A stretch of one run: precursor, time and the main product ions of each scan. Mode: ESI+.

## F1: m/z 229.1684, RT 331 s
peaks <- data.frame(MZ = c(82.0636, 107.0844, 111.0297, 133.9781, 138.0323, 139.0290, 147.9357, 156.0828, 158.0281, 179.8047),
  abundance = c(0.600, 0.691, 0.727, 0.564, 0.545, 1.000, 0.600, 0.545, 0.564, 0.655))

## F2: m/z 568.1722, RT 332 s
peaks <- data.frame(MZ = c(177.0323, 215.0426, 231.0435, 288.0578, 306.0701, 421.0825, 550.1257, 551.1330, 551.1542, 552.1226),
  abundance = c(0.279, 0.089, 0.193, 0.115, 0.093, 0.335, 1.000, 0.256, 0.139, 0.189))

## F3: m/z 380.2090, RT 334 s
peaks <- data.frame(MZ = c(115.0833, 187.0917, 187.1004, 226.8923, 233.0912, 250.1211, 250.1555, 251.1183, 362.1753, 362.2011),
  abundance = c(0.093, 0.095, 0.132, 0.101, 0.287, 1.000, 0.110, 0.123, 0.438, 0.101))

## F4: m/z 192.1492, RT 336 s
peaks <- data.frame(MZ = c(89.0382, 103.0548, 105.0694, 106.0864, 107.0479, 107.0558, 133.0651, 133.0784, 134.0662, 135.0439),
  abundance = c(0.169, 0.187, 1.000, 0.055, 0.108, 0.059, 0.873, 0.224, 0.076, 0.237))

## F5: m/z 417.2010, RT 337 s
peaks <- data.frame(MZ = c(127.1188, 168.0624, 180.0101, 183.0191, 200.1306, 214.0024, 249.0831, 324.0385, 367.1343, 411.9809),
  abundance = c(0.556, 0.492, 0.571, 0.492, 0.810, 1.000, 0.508, 0.508, 0.571, 0.508))

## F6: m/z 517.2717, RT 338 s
peaks <- data.frame(MZ = c(121.0762, 130.0462, 186.1033, 187.0857, 232.1091, 233.0944, 233.1107, 250.1180, 250.1517, 251.1212),
  abundance = c(0.328, 0.028, 0.031, 0.042, 0.247, 0.069, 0.029, 1.000, 0.059, 0.106))

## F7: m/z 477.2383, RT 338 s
peaks <- data.frame(MZ = c(174.0050, 220.1175, 242.1017, 246.0652, 258.0744, 276.0832, 417.1713, 418.1801, 459.1682, 461.1669),
  abundance = c(0.362, 0.421, 0.388, 0.342, 0.862, 0.401, 1.000, 0.329, 0.506, 0.329))

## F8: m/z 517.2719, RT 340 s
peaks <- data.frame(MZ = c(104.0488, 121.0756, 187.0875, 232.1071, 233.0907, 233.1039, 250.1183, 250.1386, 250.1538, 251.1225),
  abundance = c(0.038, 0.273, 0.034, 0.175, 0.076, 0.035, 1.000, 0.088, 0.069, 0.096))

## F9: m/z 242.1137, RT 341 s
peaks <- data.frame(MZ = c(94.0623, 106.0651, 116.9654, 130.0908, 175.0868, 180.0656, 180.1046, 196.1229, 197.1655, 198.0775),
  abundance = c(1.000, 0.814, 0.478, 0.319, 0.496, 0.611, 0.327, 0.319, 0.593, 0.664))

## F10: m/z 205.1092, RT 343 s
peaks <- data.frame(MZ = c(133.0654, 149.0237, 159.0887, 159.1096, 187.0867, 187.1091, 188.0925, 188.1072, 191.0792, 203.1326),
  abundance = c(0.275, 0.440, 0.431, 0.275, 1.000, 0.284, 0.376, 0.284, 0.266, 0.266))

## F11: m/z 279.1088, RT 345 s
peaks <- data.frame(MZ = c(90.9471, 135.9444, 149.0217, 153.9560, 158.9732, 176.9849, 178.9954, 196.0042, 202.9995, 219.0573),
  abundance = c(0.297, 0.486, 0.965, 0.465, 0.308, 1.000, 0.437, 0.371, 0.346, 0.734))

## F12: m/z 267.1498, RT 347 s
peaks <- data.frame(MZ = c(84.0445, 91.0542, 103.0543, 121.0647, 122.0682, 130.0494, 138.0921, 221.1287, 250.1072, 251.1112),
  abundance = c(0.161, 0.110, 0.125, 1.000, 0.094, 0.225, 0.149, 0.140, 0.357, 0.066))

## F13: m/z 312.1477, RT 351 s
peaks <- data.frame(MZ = c(120.0821, 135.0469, 145.0472, 180.0849, 207.1207, 245.9618, 254.1155, 262.1492, 265.0073, 269.2305),
  abundance = c(0.104, 0.108, 0.120, 1.000, 0.114, 0.104, 0.193, 0.117, 0.104, 0.104))

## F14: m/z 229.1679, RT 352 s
peaks <- data.frame(MZ = c(86.0592, 132.0994, 149.1335, 153.1060, 153.1401, 182.1272, 184.1454, 191.0179, 210.1189, 218.0114),
  abundance = c(0.897, 0.769, 0.897, 0.846, 0.871, 1.000, 0.923, 0.846, 0.769, 1.000))

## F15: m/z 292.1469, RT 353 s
peaks <- data.frame(MZ = c(91.0532, 118.0685, 118.0832, 120.0795, 146.0600, 149.0277, 163.0848, 184.0925, 212.0906, 243.9995),
  abundance = c(0.600, 0.760, 0.353, 0.300, 1.000, 0.433, 0.353, 0.340, 0.300, 0.273))

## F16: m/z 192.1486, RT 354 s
peaks <- data.frame(MZ = c(90.0434, 91.0541, 103.0523, 103.0659, 105.0687, 107.0501, 133.0639, 134.0678, 135.0441, 138.0666),
  abundance = c(0.215, 0.119, 0.074, 0.074, 0.936, 0.236, 1.000, 0.196, 0.523, 0.123))

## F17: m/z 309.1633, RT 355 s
peaks <- data.frame(MZ = c(110.0593, 119.0707, 133.0779, 144.0738, 147.0897, 162.1125, 176.0679, 204.1013, 205.0984, 292.1028),
  abundance = c(1.000, 0.536, 0.546, 0.495, 0.649, 0.587, 0.526, 0.598, 0.732, 0.536))

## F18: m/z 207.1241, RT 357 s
peaks <- data.frame(MZ = c(78.0439, 83.0609, 104.0645, 106.0651, 137.0387, 138.9674, 147.0786, 149.0567, 161.0736, 164.1363),
  abundance = c(0.250, 0.250, 0.250, 0.258, 0.542, 0.275, 0.467, 1.000, 0.258, 0.292))

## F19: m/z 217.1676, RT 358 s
peaks <- data.frame(MZ = c(86.0959, 115.0530, 118.9779, 144.0956, 147.0526, 157.0962, 173.0845, 176.9812, 198.0740, 198.0938),
  abundance = c(0.556, 0.191, 0.410, 0.185, 0.185, 0.202, 0.208, 0.871, 1.000, 0.287))

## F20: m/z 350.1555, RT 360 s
peaks <- data.frame(MZ = c(130.0517, 130.0648, 158.0617, 160.0738, 175.0870, 176.0688, 203.0793, 204.0659, 221.0940, 332.1242),
  abundance = c(0.160, 0.405, 0.295, 0.208, 0.263, 0.160, 0.382, 1.000, 0.171, 0.171))

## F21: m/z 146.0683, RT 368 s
peaks <- data.frame(MZ = c(89.0396, 91.0546, 103.0528, 115.0536, 117.0564, 117.0689, 118.0642, 119.0683, 143.0745, 144.0802),
  abundance = c(0.190, 0.396, 0.081, 0.107, 0.258, 0.179, 1.000, 0.131, 0.160, 0.455))

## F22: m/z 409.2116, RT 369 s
peaks <- data.frame(MZ = c(118.0646, 144.0802, 146.0600, 147.0635, 159.0916, 170.0594, 188.0708, 189.0737, 205.0976, 206.1015),
  abundance = c(0.075, 0.092, 0.401, 0.045, 0.080, 0.048, 1.000, 0.097, 0.550, 0.069))

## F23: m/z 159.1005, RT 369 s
peaks <- data.frame(MZ = c(89.0376, 104.0589, 115.0570, 117.0569, 130.0649, 130.0768, 131.0702, 132.0793, 140.0477, 142.0643),
  abundance = c(0.343, 0.139, 0.471, 0.826, 1.000, 0.226, 0.223, 0.853, 0.210, 0.422))

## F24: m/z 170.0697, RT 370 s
peaks <- data.frame(MZ = c(89.0377, 103.9505, 115.0536, 116.0584, 138.0971, 142.0503, 142.0611, 143.0647, 152.1075, 170.0728),
  abundance = c(0.222, 0.132, 1.000, 0.103, 0.103, 0.115, 0.206, 0.099, 0.132, 0.128))

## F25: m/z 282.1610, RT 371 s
peaks <- data.frame(MZ = c(91.0552, 135.0927, 149.0222, 153.9550, 177.1033, 178.1038, 196.0009, 222.1223, 240.1345, 240.1555),
  abundance = c(0.107, 0.340, 0.099, 0.101, 1.000, 0.180, 0.111, 0.140, 0.402, 0.163))

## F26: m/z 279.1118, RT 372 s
peaks <- data.frame(MZ = c(121.0265, 149.0235, 158.9737, 176.9838, 179.0031, 197.0081, 203.0032, 205.0132, 219.0557, 240.1363),
  abundance = c(0.293, 1.000, 0.276, 0.777, 0.238, 0.238, 0.419, 0.270, 0.463, 0.246))

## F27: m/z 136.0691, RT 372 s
peaks <- data.frame(MZ = c(83.0665, 85.9996, 89.0355, 91.0575, 93.0550, 95.0384, 109.0098, 119.0334, 120.0435, 131.9745),
  abundance = c(0.217, 0.267, 0.383, 0.350, 0.667, 0.217, 0.333, 1.000, 0.483, 0.367))

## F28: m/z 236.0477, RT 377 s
peaks <- data.frame(MZ = c(119.0843, 124.9987, 135.0596, 161.9822, 175.0214, 176.9860, 177.0184, 183.0647, 193.0279, 204.9761),
  abundance = c(0.308, 0.564, 0.615, 0.282, 0.470, 1.000, 0.273, 0.282, 0.427, 0.342))

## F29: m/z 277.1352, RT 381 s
peaks <- data.frame(MZ = c(129.0644, 148.9891, 149.0230, 176.9835, 202.9965, 216.1176, 216.1340, 219.0541, 219.0649, 236.0297),
  abundance = c(0.256, 0.171, 0.823, 1.000, 0.237, 0.221, 0.129, 0.163, 0.210, 0.152))

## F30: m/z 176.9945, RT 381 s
peaks <- data.frame(MZ = c(97.0095, 100.8678, 104.0489, 114.9849, 119.0493, 127.1705, 134.9580, 135.9450, 147.0786, 167.0182),
  abundance = c(1.000, 0.233, 0.367, 0.883, 0.817, 0.200, 0.417, 0.383, 0.383, 0.217))

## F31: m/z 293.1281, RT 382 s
peaks <- data.frame(MZ = c(84.0437, 91.0521, 119.0501, 120.0813, 136.0745, 165.0496, 182.0797, 223.0902, 247.1077, 291.1714),
  abundance = c(0.442, 0.230, 0.162, 0.214, 0.646, 0.393, 1.000, 0.143, 0.403, 0.198))

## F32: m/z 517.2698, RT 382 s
peaks <- data.frame(MZ = c(121.0759, 122.0800, 130.0652, 152.0951, 186.1033, 232.1086, 233.0929, 250.1178, 251.1194, 268.1318),
  abundance = c(0.390, 0.073, 0.051, 0.055, 0.052, 0.436, 0.136, 1.000, 0.158, 0.233))

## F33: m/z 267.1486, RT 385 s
peaks <- data.frame(MZ = c(84.0450, 103.0547, 121.0643, 130.0477, 138.0907, 178.9989, 221.1257, 229.0260, 250.1064, 250.1460),
  abundance = c(0.161, 0.209, 1.000, 0.229, 0.274, 0.059, 0.171, 0.065, 0.244, 0.073))

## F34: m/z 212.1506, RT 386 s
peaks <- data.frame(MZ = c(91.0546, 111.0943, 113.0666, 133.0530, 133.0865, 154.1249, 164.0952, 193.0055, 193.1054, 194.1269),
  abundance = c(0.200, 0.250, 0.221, 0.214, 0.229, 0.200, 0.236, 0.257, 0.207, 1.000))

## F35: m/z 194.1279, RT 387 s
peaks <- data.frame(MZ = c(90.0444, 105.0328, 105.0687, 105.0789, 107.0519, 133.0651, 134.0685, 135.0454, 135.0562, 160.0495),
  abundance = c(0.126, 0.109, 0.323, 0.227, 0.237, 0.462, 0.195, 1.000, 0.128, 0.126))

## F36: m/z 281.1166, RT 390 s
peaks <- data.frame(MZ = c(136.0619, 149.0242, 150.0262, 151.0220, 162.0351, 199.0482, 219.0566, 238.0539, 279.0917, 279.1089),
  abundance = c(0.526, 1.000, 0.280, 0.163, 0.317, 0.172, 0.197, 0.194, 0.612, 0.302))

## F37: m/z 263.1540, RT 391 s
peaks <- data.frame(MZ = c(84.9576, 120.0822, 159.9663, 166.0850, 179.0174, 195.9978, 202.9703, 217.1737, 222.0206, 250.0674),
  abundance = c(0.578, 1.000, 0.833, 0.745, 0.700, 0.511, 0.433, 0.444, 0.522, 0.444))

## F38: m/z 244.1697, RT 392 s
peaks <- data.frame(MZ = c(83.0484, 85.0281, 85.0384, 101.0574, 154.1040, 162.1381, 181.9480, 183.1351, 185.0809, 196.0801),
  abundance = c(0.387, 1.000, 0.166, 0.139, 0.113, 0.113, 0.116, 0.116, 0.483, 0.113))

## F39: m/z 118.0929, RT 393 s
peaks <- data.frame(MZ = c(91.0531, 100.0316, 101.8541, 104.0614, 105.0363, 105.0538, 105.9989, 110.9878),
  abundance = c(0.822, 0.192, 0.178, 0.260, 1.000, 0.507, 0.274, 0.342))

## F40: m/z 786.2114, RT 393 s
peaks <- data.frame(MZ = c(115.0407, 136.0614, 243.0842, 348.0699, 348.1133, 349.0734, 359.1338, 360.1375, 439.0972, 439.1049),
  abundance = c(0.086, 0.517, 0.098, 1.000, 0.194, 0.098, 0.097, 0.066, 0.729, 0.704))

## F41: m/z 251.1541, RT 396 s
peaks <- data.frame(MZ = c(86.0588, 103.0539, 120.0792, 128.0490, 166.0862, 188.1068, 189.1128, 204.0650, 234.1129, 235.1138),
  abundance = c(0.118, 0.312, 0.386, 0.119, 0.188, 1.000, 0.117, 0.094, 0.962, 0.148))

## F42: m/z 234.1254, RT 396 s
peaks <- data.frame(MZ = c(103.0535, 115.0546, 125.0005, 128.0508, 170.0947, 175.0173, 188.1040, 189.9615, 206.1261, 231.0157),
  abundance = c(0.325, 0.420, 0.331, 0.198, 0.204, 0.210, 1.000, 0.223, 0.236, 0.236))

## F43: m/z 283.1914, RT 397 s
peaks <- data.frame(MZ = c(89.0580, 127.0515, 133.0874, 152.0509, 178.2031, 183.0689, 222.0830, 225.0878, 238.0813, 270.1808),
  abundance = c(1.000, 0.300, 0.627, 0.309, 0.345, 0.309, 0.354, 0.409, 0.418, 0.327))

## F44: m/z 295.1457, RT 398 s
peaks <- data.frame(MZ = c(84.0444, 103.0533, 120.0808, 121.0849, 130.0485, 166.0860, 167.0881, 186.0901, 232.0964, 278.1026),
  abundance = c(0.142, 0.154, 1.000, 0.085, 0.080, 0.482, 0.056, 0.145, 0.107, 0.090))

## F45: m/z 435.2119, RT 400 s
peaks <- data.frame(MZ = c(130.0646, 132.0798, 158.0608, 187.0835, 271.1089, 271.1269, 272.1149, 288.1360, 289.1204, 418.1792),
  abundance = c(0.250, 0.783, 1.000, 0.268, 0.828, 0.198, 0.288, 0.185, 0.675, 0.240))

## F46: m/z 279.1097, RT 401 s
peaks <- data.frame(MZ = c(135.9461, 136.9543, 149.0227, 153.9550, 163.9775, 171.0348, 173.0553, 176.9858, 201.0450, 219.0576),
  abundance = c(0.387, 0.204, 1.000, 0.213, 0.165, 0.180, 0.241, 0.375, 0.180, 0.390))

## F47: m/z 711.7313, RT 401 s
peaks <- data.frame(MZ = c(129.1023, 157.0982, 173.1280, 174.1281, 201.1225, 201.1460, 202.1248, 228.1348, 300.1914, 428.2522),
  abundance = c(0.189, 0.120, 1.000, 0.117, 0.548, 0.139, 0.118, 0.213, 0.130, 0.113))

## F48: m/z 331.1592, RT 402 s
peaks <- data.frame(MZ = c(130.0658, 156.0811, 185.0677, 185.0745, 185.1041, 186.0732, 186.9361, 230.0604, 270.1102, 295.0237),
  abundance = c(0.227, 0.263, 1.000, 0.917, 0.283, 0.562, 0.242, 0.206, 0.237, 0.263))

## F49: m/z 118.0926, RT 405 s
peaks <- data.frame(MZ = c(79.0629, 88.9301, 91.0531, 92.0521, 105.0475, 108.0625, 115.0596, 118.0966),
  abundance = c(0.153, 0.247, 0.294, 0.329, 0.400, 0.329, 0.435, 1.000))

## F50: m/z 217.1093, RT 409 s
peaks <- data.frame(MZ = c(79.0683, 100.9662, 114.0552, 129.0401, 143.0715, 144.0820, 144.0965, 170.0759, 176.9864, 177.9845),
  abundance = c(0.114, 0.108, 0.094, 0.103, 0.157, 1.000, 0.148, 0.182, 0.450, 0.148))

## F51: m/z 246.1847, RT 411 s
peaks <- data.frame(MZ = c(84.0825, 85.0283, 86.0321, 144.0994, 187.0961, 188.1000),
  abundance = c(0.022, 1.000, 0.052, 0.045, 0.370, 0.047))

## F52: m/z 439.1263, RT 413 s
peaks <- data.frame(MZ = c(146.0674, 172.0569, 250.1425, 267.0597, 302.3763, 319.1548, 341.1242, 384.9894, 396.2472, 412.1444),
  abundance = c(1.000, 0.698, 0.679, 0.717, 0.774, 0.717, 1.000, 0.660, 0.887, 0.793))

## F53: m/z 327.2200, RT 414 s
peaks <- data.frame(MZ = c(84.0418, 97.0281, 106.0644, 109.0658, 130.0684, 133.0894, 162.0533, 181.1024, 199.0926, 311.2381),
  abundance = c(0.254, 0.659, 0.373, 0.278, 0.421, 1.000, 0.444, 0.270, 0.278, 0.302))

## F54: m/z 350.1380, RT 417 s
peaks <- data.frame(MZ = c(106.0647, 107.0682, 114.0002, 114.0366, 118.0640, 160.0424, 164.0531, 174.0555, 192.0472, 211.0714),
  abundance = c(1.000, 0.089, 0.120, 0.119, 0.093, 0.387, 0.151, 0.426, 0.591, 0.115))

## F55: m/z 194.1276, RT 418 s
peaks <- data.frame(MZ = c(105.0691, 105.0797, 107.0487, 133.0652, 135.0335, 135.0448, 136.0379, 136.0486, 182.1029, 192.1416),
  abundance = c(0.532, 0.248, 0.615, 0.519, 0.229, 1.000, 0.147, 0.151, 0.138, 0.206))

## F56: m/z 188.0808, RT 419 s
peaks <- data.frame(MZ = c(113.9620, 115.0579, 131.9710, 133.0654, 142.0631, 146.9617, 170.0576, 171.0624, 186.1158, 186.1409),
  abundance = c(0.211, 0.211, 0.273, 0.211, 0.211, 0.211, 1.000, 0.375, 0.219, 0.242))

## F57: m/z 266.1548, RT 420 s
peaks <- data.frame(MZ = c(85.0281, 86.0322, 105.0336, 120.0351, 123.0409, 123.0533, 144.0996, 203.0857, 207.0648, 208.0715),
  abundance = c(1.000, 0.088, 0.108, 0.025, 0.091, 0.028, 0.037, 0.027, 0.455, 0.052))

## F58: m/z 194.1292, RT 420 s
peaks <- data.frame(MZ = c(105.0686, 106.0748, 107.0462, 119.0526, 119.0860, 133.0265, 133.0628, 135.0432, 135.0606, 136.0458),
  abundance = c(0.447, 0.174, 0.460, 0.102, 0.099, 0.105, 0.243, 1.000, 0.290, 0.230))

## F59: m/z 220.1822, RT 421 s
peaks <- data.frame(MZ = c(125.9547, 130.9762, 132.9925, 135.0442, 143.0849, 145.0694, 148.9775, 161.0942, 163.0732, 191.9860),
  abundance = c(0.150, 0.101, 0.154, 0.126, 0.105, 0.109, 0.105, 1.000, 0.101, 0.081))

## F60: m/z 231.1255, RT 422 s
peaks <- data.frame(MZ = c(91.0546, 115.0542, 121.0722, 143.0735, 143.0774, 158.0990, 158.1108, 173.0924, 173.1042, 197.0796),
  abundance = c(0.746, 0.798, 0.381, 0.836, 1.000, 0.507, 0.731, 0.664, 0.313, 0.343))
